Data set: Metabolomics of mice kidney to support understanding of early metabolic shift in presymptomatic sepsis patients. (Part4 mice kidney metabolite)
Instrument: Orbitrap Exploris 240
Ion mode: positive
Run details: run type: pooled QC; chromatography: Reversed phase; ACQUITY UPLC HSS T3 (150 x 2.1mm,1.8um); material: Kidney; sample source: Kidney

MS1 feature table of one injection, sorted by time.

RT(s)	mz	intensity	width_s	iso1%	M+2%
79	241.129	3.9e5	3	-	-
79	189.016	3.0e5	3	-	-
79	73.028	2.5e5	4	-	-
79	204.098	2.4e5	4	-	-
80	150.076	1.4e6	4	-	-
80	147.076	1.2e6	2	-	-
80	132.102	1.1e6	4	-	-
80	166.053	8.5e5	3	-	-
80	133.049	8.2e5	4	-	-
80	186.076	6.7e5	3	-	-
80	176.092	6.2e5	3	-	-
80	194.102	6.0e5	3	-	-
80	315.168	6.0e5	3	-	-
80	132.065	4.5e5	4	-	-
80	262.103	4.1e5	3	-	-
80	222.097	3.9e5	4	-	-
80	199.086	3.7e5	3	-	-
80	159.076	2.8e5	3	-	-
80	126.055	2.7e5	3	-	-
80	115.039	2.6e5	3	-	-
80	146.081	2.5e5	5	-	-
81	204.087	1.5e6	3	10	-
81	177.087	1.5e6	3	-	-
81	395.048	1.3e6	2	-	-
81	426.985	1.2e6	3	-	-
81	86.096	7.9e5	3	-	-
81	139.015	7.9e5	3	-	-
81	286.961	7.7e5	3	-	-
81	224.993	7.2e5	3	-	-
81	624.067	5.2e5	3	-	-
81	235.092	3.7e5	3	-	-
81	666.934	3.4e5	3	-	-
81	169.026	3.3e5	3	-	-
81	258.966	3.0e5	3	-	-
81	290.100	6.5e5	3	-	-
82	170.092	1.1e6	3	-	-
82	69.033	9.7e5	3	-	-
82	276.167	9.7e5	3	-	-
82	303.178	8.8e5	3	-	-
82	130.086	4.5e5	2	-	-
82	264.108	4.1e5	3	-	-
83	291.130	1.1e6	3	-	-
83	89.964	6.5e5	27	-	-
83	192.980	2.9e5	3	-	-
83	341.330	1.7e6	2	-	-
83	172.166	1.1e6	3	-	-
83	111.148	6.8e5	3	-	-
83	288.248	6.4e5	3	-	-
83	191.103	4.2e5	3	-	-
83	275.135	3.4e5	3	-	-
83	173.092	2.7e5	3	-	-
84	102.091	2.0e6	3	7	-
84	323.218	1.7e6	3	-	-
84	117.959	1.5e6	9	-	-
84	69.137	1.4e6	3	-	-
84	85.028	1.2e6	4	-	-
84	163.110	1.0e6	3	-	-
84	279.191	4.1e5	3	-	-
85	69.045	7.3e5	5	-	-
85	114.091	4.8e5	7	-	-
85	248.124	4.6e5	3	-	-
85	263.087	2.3e5	3	-	-
85	188.176	1.3e6	3	-	-
85	129.066	2.3e5	3	-	-
86	173.042	2.0e6	3	-	-
86	247.042	7.8e5	3	-	-
86	235.092	4.7e5	3	-	-
87	114.091	1.3e6	3	11	-
87	132.102	5.2e5	4	-	-
87	304.162	1.5e6	3	10	-
87	222.097	7.1e5	4	9	-
87	72.081	3.0e5	3	-	-
87	221.113	2.8e5	3	-	-
87	260.053	2.7e5	5	-	-
87	278.128	2.5e5	2	-	-
88	337.161	1.6e6	3	19	-
88	117.959	1.3e6	3	-	-
88	204.087	9.1e5	5	9	-
88	161.092	8.3e5	3	-	-
88	138.053	6.0e5	3	-	-
88	162.076	5.1e5	3	-	-
88	231.134	4.0e5	3	-	-
88	445.138	3.7e5	2	-	-
88	205.082	3.5e5	3	-	-
88	144.065	2.8e5	5	-	-
88	331.059	2.6e5	3	-	-
89	215.995	1.3e6	3	-	-
89	285.053	1.0e6	3	-	-
89	684.163	8.9e5	2	-	-
89	186.076	5.5e5	5	11	-
89	399.108	5.3e5	3	-	-
89	244.079	1.1e6	5	10	-
90	189.135	1.6e6	2	-	-
90	168.087	1.3e6	3	-	-
90	150.076	6.8e5	3	-	-
90	218.113	2.9e5	5	-	-
90	204.123	2.3e5	3	-	-
91	176.128	1.7e6	3	-	-
91	117.959	1.4e6	6	-	-
91	132.066	2.5e5	3	-	-
